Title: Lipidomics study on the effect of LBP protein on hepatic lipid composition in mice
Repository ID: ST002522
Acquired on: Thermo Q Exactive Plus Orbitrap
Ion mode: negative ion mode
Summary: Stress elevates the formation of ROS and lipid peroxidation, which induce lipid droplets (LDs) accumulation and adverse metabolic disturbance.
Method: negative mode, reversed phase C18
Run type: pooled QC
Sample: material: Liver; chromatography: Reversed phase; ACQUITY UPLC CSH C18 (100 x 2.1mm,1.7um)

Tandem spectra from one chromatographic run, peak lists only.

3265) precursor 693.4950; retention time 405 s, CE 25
Mz: [301.2096,83.8484,480.1241,98.3630,98.4632,89.2318]
rel: [100,38,35,34,34,31]

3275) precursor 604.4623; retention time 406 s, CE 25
Mz: [604.4622,301.2153,227.0788,152.9772,482.0361,298.2611,297.9700]
rel: [100,3,2,2,1,1,1]

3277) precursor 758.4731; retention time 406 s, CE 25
Mz: [327.2328,251.2017,283.2419,301.2310,255.2327,235.1705,267.2325,448.2473,140.0109,279.2303,280.2372,480.3139,295.2267,249.1483,268.2357,262.7155,698.4528,107.8735,250.0311,153.1794]
rel: [100,82,52,32,31,22,16,16,16,15,15,14,14,12,11,10,10,9,9,9]

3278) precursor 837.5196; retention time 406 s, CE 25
Mz: [837.5123,277.2167,769.5048,279.2322,113.0233,327.2334,168.0482,527.2852,262.9485,301.2105,375.0791,559.1587,255.7536]
rel: [100,43,30,27,22,16,14,13,12,11,10,10,9]

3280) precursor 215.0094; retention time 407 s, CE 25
Mz: [215.0093,215.0585,215.1274,215.0483,214.9609]
rel: [100,1,1,1,1]

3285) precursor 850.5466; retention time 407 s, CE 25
Mz: [255.2327,165.1279,225.1494,211.1335,301.2204,480.3067,227.1280,790.5374,193.1236,224.0693,168.0427,225.2827,78.9573,152.9946]
rel: [100,88,65,35,21,12,11,10,9,8,8,7,7,7]

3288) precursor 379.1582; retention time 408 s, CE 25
Mz: [379.1575,174.9553,116.9276,99.9248,375.1308,115.9196,301.2362,301.2054,146.1698,330.3265,305.3284]
rel: [100,42,28,23,7,6,6,6,5,5,5]

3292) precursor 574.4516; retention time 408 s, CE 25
Mz: [574.4515,301.2418,301.2027,118.1462,492.7664,230.2038,327.3094,331.0802]
rel: [100,2,1,1,1,1,1,1]

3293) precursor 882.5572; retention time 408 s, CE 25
Mz: [255.2326,480.3099,297.2231,341.2107,224.0690,301.2248,241.0117,804.5191,168.0438,152.9947,115.0387,78.9577,822.5458,303.2342,304.2370,279.2358,280.2354,876.4748,323.2017,241.1930,735.3310,147.1169]
rel: [100,68,20,18,12,11,9,7,7,7,6,6,6,5,5,5,4,4,4,4,4,4]

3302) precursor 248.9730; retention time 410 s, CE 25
Mz: [248.9729,112.9846,154.9731]
rel: [100,3,1]

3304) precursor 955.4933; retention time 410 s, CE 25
Mz: [819.5168,281.2485,327.2327,283.2412,301.2304,887.5203,279.2330,503.2279,119.9634,328.1369,221.2209]
rel: [100,76,39,18,10,7,5,5,4,4,4]

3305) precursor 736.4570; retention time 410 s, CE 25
Mz: [255.2332,301.1814,452.2789,226.8438,676.5076,283.1708,257.1919,301.2260,333.1704,279.2310,196.0376,226.1534,562.9535,162.1460,96.9656]
rel: [100,97,32,28,26,23,21,19,12,11,11,10,10,10,9]

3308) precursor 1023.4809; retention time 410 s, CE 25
Mz: [819.5190,281.2479,327.2329,283.2438,301.2192,887.5258,197.2388,398.4230,279.2324]
rel: [100,56,43,13,10,8,6,5,5]

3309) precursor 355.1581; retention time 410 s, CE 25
Mz: [355.1581,116.9277,301.2174,99.9244,115.9197,169.8357,141.0623,126.1477,144.9119,76.9142]
rel: [100,19,12,9,7,5,5,4,4,4]

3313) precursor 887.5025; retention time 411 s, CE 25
Mz: [281.2485,819.5190,327.2327,283.2428,113.0234,577.3001,559.2936,75.0077,279.2331,229.1964,91.0568,329.2477,175.0238,85.0287,152.9949]
rel: [100,98,74,26,9,6,5,5,5,4,4,3,3,2,2]

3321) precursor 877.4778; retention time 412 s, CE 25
Mz: [281.2486,819.5138,327.2346,301.2200,283.2440,877.4828,279.2321,805.3474]
rel: [100,95,65,42,28,28,23,15]

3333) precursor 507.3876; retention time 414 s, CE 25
Mz: [507.3875,282.2510,144.8975,361.3964,217.1417,156.9663,141.9715]
rel: [100,3,2,2,1,1,1]

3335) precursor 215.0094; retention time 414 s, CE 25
Mz: [215.0093,215.1276,215.0578,215.0483,214.9606]
rel: [100,1,1,1,1]

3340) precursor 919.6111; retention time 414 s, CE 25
Mz: [277.1227,146.0817,672.5024,217.1189,130.0325,662.3787,154.1529,613.4828,196.8987]
rel: [100,17,9,8,6,5,5,4,4]

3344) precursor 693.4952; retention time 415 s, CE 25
Mz: [339.8978,163.3909,143.7577,148.7095]
rel: [100,99,94,90]

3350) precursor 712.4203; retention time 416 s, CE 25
Mz: [712.4180,277.1440,255.2334,301.2338,233.1551,152.9955,484.5393,202.9828,249.1484,243.0794]
rel: [100,45,44,32,23,12,11,11,11,10]

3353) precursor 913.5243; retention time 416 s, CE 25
Mz: [331.2643,845.5327,303.2334,301.2265,259.2429,539.4530,184.0938]
rel: [100,95,92,20,11,10,9]

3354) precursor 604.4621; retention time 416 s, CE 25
Mz: [604.4621,301.2270,447.3572,174.8588,123.1553]
rel: [100,6,4,3,2]

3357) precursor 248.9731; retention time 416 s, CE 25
Mz: [248.9730,112.9847,154.9728]
rel: [100,3,1]

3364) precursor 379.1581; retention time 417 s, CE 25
Mz: [379.1571,174.9552,116.9273,301.2318,99.9247,115.9197,110.9412]
rel: [100,40,24,22,21,13,7]

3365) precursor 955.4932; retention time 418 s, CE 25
Mz: [819.5134,281.2490,327.2339,301.2353,112.9848,283.2442,860.0568,282.9945,887.5247,301.2009,117.0059,319.1764,189.2360]
rel: [100,72,52,24,19,19,13,12,12,11,10,10,9]

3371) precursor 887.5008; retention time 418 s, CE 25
Mz: [819.5186,281.2484,327.2329,283.2428,827.5692,317.2120,113.0236,577.3024,301.2269,284.2674,279.2341,285.2566,152.9957,450.1122,269.9363,451.2746]
rel: [100,86,65,20,12,10,9,8,7,6,5,5,5,5,5,4]

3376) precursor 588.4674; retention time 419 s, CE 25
Mz: [588.4672,303.2331,528.3093,147.1145,351.2682,144.8865,147.1253,205.0417,125.9949]
rel: [100,4,2,1,1,1,1,1,1]

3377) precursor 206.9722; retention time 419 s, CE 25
Mz: [162.9821,206.9726,118.9919,121.0285,163.1118,164.8946,163.0042,163.0755,163.0394,139.0054,170.9184,156.9341]
rel: [100,52,16,7,7,6,6,6,5,4,3,3]

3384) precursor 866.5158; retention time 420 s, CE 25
Mz: [112.9845,806.5334,255.2332,480.3101,343.2289,301.2044,327.2340,301.2448,111.9100,349.8481,150.9615,319.2260,320.9729,106.0707,215.1396,295.0486]
rel: [100,39,27,19,14,12,8,6,5,5,5,5,5,5,4,4]
